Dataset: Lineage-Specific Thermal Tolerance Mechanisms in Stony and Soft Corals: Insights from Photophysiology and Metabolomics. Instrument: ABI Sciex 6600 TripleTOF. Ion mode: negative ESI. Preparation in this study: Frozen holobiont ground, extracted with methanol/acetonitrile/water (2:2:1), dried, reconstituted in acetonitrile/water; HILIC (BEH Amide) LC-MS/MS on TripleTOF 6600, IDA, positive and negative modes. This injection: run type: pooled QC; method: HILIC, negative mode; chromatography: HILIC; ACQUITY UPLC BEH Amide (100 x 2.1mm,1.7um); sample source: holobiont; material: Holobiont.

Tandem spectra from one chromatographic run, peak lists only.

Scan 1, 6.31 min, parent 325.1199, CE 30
MAJOR [> 25 %] at m/z 145.062.
MODERATE [5–25 %] at m/z 87.008; 109.042; 127.053; 128.037.

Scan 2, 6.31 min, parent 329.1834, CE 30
MAJOR [> 25 %] at m/z 141.019; 145.092; 145.104; 204.915; 216.133; 243.184; 248.971.

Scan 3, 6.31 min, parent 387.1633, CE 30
MAJOR [> 25 %] at m/z 59.015; 145.059.

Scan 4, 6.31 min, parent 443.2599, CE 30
MAJOR [> 25 %] at m/z 145.095; 310.219; 426.231.

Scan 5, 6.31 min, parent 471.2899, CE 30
MAJOR [> 25 %] at m/z 145.061; 471.296.
MODERATE [5–25 %] at m/z 145.098; 244.154.

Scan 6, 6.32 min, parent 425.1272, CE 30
MAJOR [> 25 %] at m/z 59.011; 61.987.

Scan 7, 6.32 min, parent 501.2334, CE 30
MAJOR [> 25 %] at m/z 119.038; 128.034; 457.280; 466.208.
MODERATE [5–25 %] at m/z 158.041.

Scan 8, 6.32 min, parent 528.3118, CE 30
MAJOR [> 25 %] at m/z 528.308.
MODERATE [5–25 %] at m/z 186.079; 204.057; 395.269; 468.149.

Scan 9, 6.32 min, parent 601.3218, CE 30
MAJOR [> 25 %] at m/z 557.278; 601.317.
MODERATE [5–25 %] at m/z 482.263; 539.300; 557.300; 557.322.

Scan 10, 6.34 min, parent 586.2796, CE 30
MAJOR [> 25 %] at m/z 244.130; 244.168; 542.318; 556.349.
MODERATE [5–25 %] at m/z 145.061; 478.262; 514.004; 526.110; 568.264; 568.287.

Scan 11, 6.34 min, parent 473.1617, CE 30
MAJOR [> 25 %] at m/z 131.046.
MODERATE [5–25 %] at m/z 113.036; 114.018; 161.043; 221.065.
MINOR [≤ 5 %] at m/z 95.026; 101.025; 113.023; 149.058; 429.240.

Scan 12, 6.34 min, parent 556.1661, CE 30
MAJOR [> 25 %] at m/z 214.047.
MINOR [≤ 5 %] at m/z 140.011.

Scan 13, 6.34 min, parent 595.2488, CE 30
MAJOR [> 25 %] at m/z 595.254.
MINOR [≤ 5 %] at m/z 551.267.

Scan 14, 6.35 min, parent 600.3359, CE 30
MAJOR [> 25 %] at m/z 600.340.
MODERATE [5–25 %] at m/z 258.176; 556.317.
MINOR [≤ 5 %] at m/z 570.331.

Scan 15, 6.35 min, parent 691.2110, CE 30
MAJOR [> 25 %] at m/z 691.217.
MINOR [≤ 5 %] at m/z 179.065; 631.171.

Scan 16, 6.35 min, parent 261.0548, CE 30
MAJOR [> 25 %] at m/z 59.015; 141.019.

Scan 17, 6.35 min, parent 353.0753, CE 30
MAJOR [> 25 %] at m/z 183.033.

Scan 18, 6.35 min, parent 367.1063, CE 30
MAJOR [> 25 %] at m/z 367.103.
MODERATE [5–25 %] at m/z 59.015; 157.062; 187.044; 206.046.
MINOR [≤ 5 %] at m/z 187.020; 205.054.

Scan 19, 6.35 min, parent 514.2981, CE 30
MAJOR [> 25 %] at m/z 514.299.
MODERATE [5–25 %] at m/z 145.062; 470.298; 496.303; 512.670.
MINOR [≤ 5 %] at m/z 472.281.

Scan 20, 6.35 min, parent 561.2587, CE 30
MAJOR [> 25 %] at m/z 471.945; 471.964.

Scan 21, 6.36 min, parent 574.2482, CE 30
MAJOR [> 25 %] at m/z 512.233; 556.270.

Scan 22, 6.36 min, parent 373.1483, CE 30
MAJOR [> 25 %] at m/z 59.015; 96.008; 96.015; 114.023; 127.051; 145.066; 145.100; 205.051; 299.196; 346.083.

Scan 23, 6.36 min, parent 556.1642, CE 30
MAJOR [> 25 %] at m/z 214.049.

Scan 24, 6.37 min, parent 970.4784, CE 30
MAJOR [> 25 %] at m/z 970.475.
MINOR [≤ 5 %] at m/z 952.426; 952.474.

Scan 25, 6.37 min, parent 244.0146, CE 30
MAJOR [> 25 %] at m/z 61.990.
MODERATE [5–25 %] at m/z 98.977; 112.015; 135.969.

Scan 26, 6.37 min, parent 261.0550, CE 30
MAJOR [> 25 %] at m/z 80.919; 99.011; 102.057; 161.042.

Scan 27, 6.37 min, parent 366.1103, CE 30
MAJOR [> 25 %] at m/z 186.040.

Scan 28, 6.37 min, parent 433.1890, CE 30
MAJOR [> 25 %] at m/z 265.152; 297.163; 332.137; 359.162.
MODERATE [5–25 %] at m/z 341.146.

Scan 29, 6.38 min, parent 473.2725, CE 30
MAJOR [> 25 %] at m/z 131.045; 473.271.
MODERATE [5–25 %] at m/z 113.036; 161.044; 221.068; 263.074; 399.289; 429.243; 443.263; 455.274.

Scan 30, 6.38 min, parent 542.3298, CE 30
MAJOR [> 25 %] at m/z 542.330.
MODERATE [5–25 %] at m/z 131.046; 409.300; 427.301.
MINOR [≤ 5 %] at m/z 427.321; 427.348.

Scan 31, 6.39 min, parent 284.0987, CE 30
MAJOR [> 25 %] at m/z 104.035.
MODERATE [5–25 %] at m/z 74.026.
MINOR [≤ 5 %] at m/z 198.121.

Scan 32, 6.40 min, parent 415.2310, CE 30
MAJOR [> 25 %] at m/z 173.103; 336.202; 355.200; 415.235.
MODERATE [5–25 %] at m/z 131.082; 135.046; 179.055; 241.117; 397.210; 398.229.

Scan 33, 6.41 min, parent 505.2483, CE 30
MAJOR [> 25 %] at m/z 461.219; 505.247.
MODERATE [5–25 %] at m/z 184.041; 216.130; 244.121; 265.144; 461.194.
MINOR [≤ 5 %] at m/z 174.086; 187.043; 423.083.

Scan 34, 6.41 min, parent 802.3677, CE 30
MAJOR [> 25 %] at m/z 802.371.
MODERATE [5–25 %] at m/z 709.469.

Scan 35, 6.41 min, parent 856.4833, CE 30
MAJOR [> 25 %] at m/z 856.493.
MODERATE [5–25 %] at m/z 145.061; 794.791.

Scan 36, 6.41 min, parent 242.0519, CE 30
MAJOR [> 25 %] at m/z 61.989.

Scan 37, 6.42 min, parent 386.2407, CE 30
MAJOR [> 25 %] at m/z 131.083; 144.080; 145.099; 252.069.
MODERATE [5–25 %] at m/z 167.041.

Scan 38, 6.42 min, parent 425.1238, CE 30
MAJOR [> 25 %] at m/z 61.987.

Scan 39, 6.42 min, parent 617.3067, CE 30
MAJOR [> 25 %] at m/z 617.310.
MINOR [≤ 5 %] at m/z 471.179; 471.201.

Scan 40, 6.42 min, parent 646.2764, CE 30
MAJOR [> 25 %] at m/z 602.272; 646.280.
MODERATE [5–25 %] at m/z 628.334.
MINOR [≤ 5 %] at m/z 141.015.

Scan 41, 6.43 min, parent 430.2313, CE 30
MAJOR [> 25 %] at m/z 386.206.
MODERATE [5–25 %] at m/z 129.069; 145.096; 229.166; 273.159; 300.200; 342.216.
MINOR [≤ 5 %] at m/z 184.101; 201.085; 202.124.

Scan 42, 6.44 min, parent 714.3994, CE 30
MAJOR [> 25 %] at m/z 696.438; 714.390.
MODERATE [5–25 %] at m/z 684.364.

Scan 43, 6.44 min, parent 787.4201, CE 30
MAJOR [> 25 %] at m/z 769.388.

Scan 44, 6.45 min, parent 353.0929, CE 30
MAJOR [> 25 %] at m/z 59.017; 143.035; 188.938; 189.067; 195.077; 211.050; 263.015; 272.909.
MODERATE [5–25 %] at m/z 87.019; 153.017.

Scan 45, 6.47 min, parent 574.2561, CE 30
MAJOR [> 25 %] at m/z 574.250.
MODERATE [5–25 %] at m/z 514.228; 514.291; 530.297; 542.224; 544.243; 544.322.
MINOR [≤ 5 %] at m/z 484.218; 500.247; 556.240.

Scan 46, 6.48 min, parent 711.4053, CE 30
MAJOR [> 25 %] at m/z 681.395; 711.412.
MINOR [≤ 5 %] at m/z 141.014; 396.216; 696.366.

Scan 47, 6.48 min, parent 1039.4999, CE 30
MAJOR [> 25 %] at m/z 1039.503.
MINOR [≤ 5 %] at m/z 145.058; 915.406; 1008.816.

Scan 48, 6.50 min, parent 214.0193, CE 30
MAJOR [> 25 %] at m/z 71.011; 82.998; 88.041; 124.029; 132.028; 140.009; 153.994.
MODERATE [5–25 %] at m/z 78.957; 115.008; 184.061.

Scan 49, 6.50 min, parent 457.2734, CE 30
MAJOR [> 25 %] at m/z 144.075; 457.277.
MODERATE [5–25 %] at m/z 59.010; 145.100.
MINOR [≤ 5 %] at m/z 59.018.

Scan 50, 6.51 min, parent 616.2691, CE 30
MAJOR [> 25 %] at m/z 616.268.
MODERATE [5–25 %] at m/z 457.213.
MINOR [≤ 5 %] at m/z 145.058; 572.252; 598.319.

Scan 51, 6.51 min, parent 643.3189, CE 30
MAJOR [> 25 %] at m/z 643.284; 643.318; 643.362.
MODERATE [5–25 %] at m/z 643.401.

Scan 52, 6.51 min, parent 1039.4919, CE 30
MAJOR [> 25 %] at m/z 1039.493.
MODERATE [5–25 %] at m/z 1021.513.

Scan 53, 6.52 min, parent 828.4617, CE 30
MAJOR [> 25 %] at m/z 828.465.
MINOR [≤ 5 %] at m/z 713.375; 757.777; 766.577; 784.338; 784.447; 810.379; 810.461; 810.912.

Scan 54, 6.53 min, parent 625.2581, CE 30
MAJOR [> 25 %] at m/z 625.256.
MODERATE [5–25 %] at m/z 581.234.
MINOR [≤ 5 %] at m/z 142.049.

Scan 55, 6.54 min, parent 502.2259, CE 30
MAJOR [> 25 %] at m/z 458.187; 458.205; 502.222.
MODERATE [5–25 %] at m/z 127.049; 128.038; 272.134; 484.248.
MINOR [≤ 5 %] at m/z 59.014.

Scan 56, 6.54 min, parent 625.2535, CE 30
MAJOR [> 25 %] at m/z 581.232; 625.258.
MINOR [≤ 5 %] at m/z 524.206; 623.275.

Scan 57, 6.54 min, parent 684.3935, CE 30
MAJOR [> 25 %] at m/z 684.398.
MODERATE [5–25 %] at m/z 640.370.
MINOR [≤ 5 %] at m/z 640.350.

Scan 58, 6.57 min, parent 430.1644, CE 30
MAJOR [> 25 %] at m/z 173.103; 386.228; 395.195; 400.235.
MODERATE [5–25 %] at m/z 61.989; 186.120; 225.088; 299.100; 329.952; 413.143.

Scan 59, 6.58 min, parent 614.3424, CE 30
MAJOR [> 25 %] at m/z 519.737; 531.904; 552.782; 612.398.

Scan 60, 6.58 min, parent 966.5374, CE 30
MAJOR [> 25 %] at m/z 966.508; 966.543; 966.563.
MODERATE [5–25 %] at m/z 966.617.
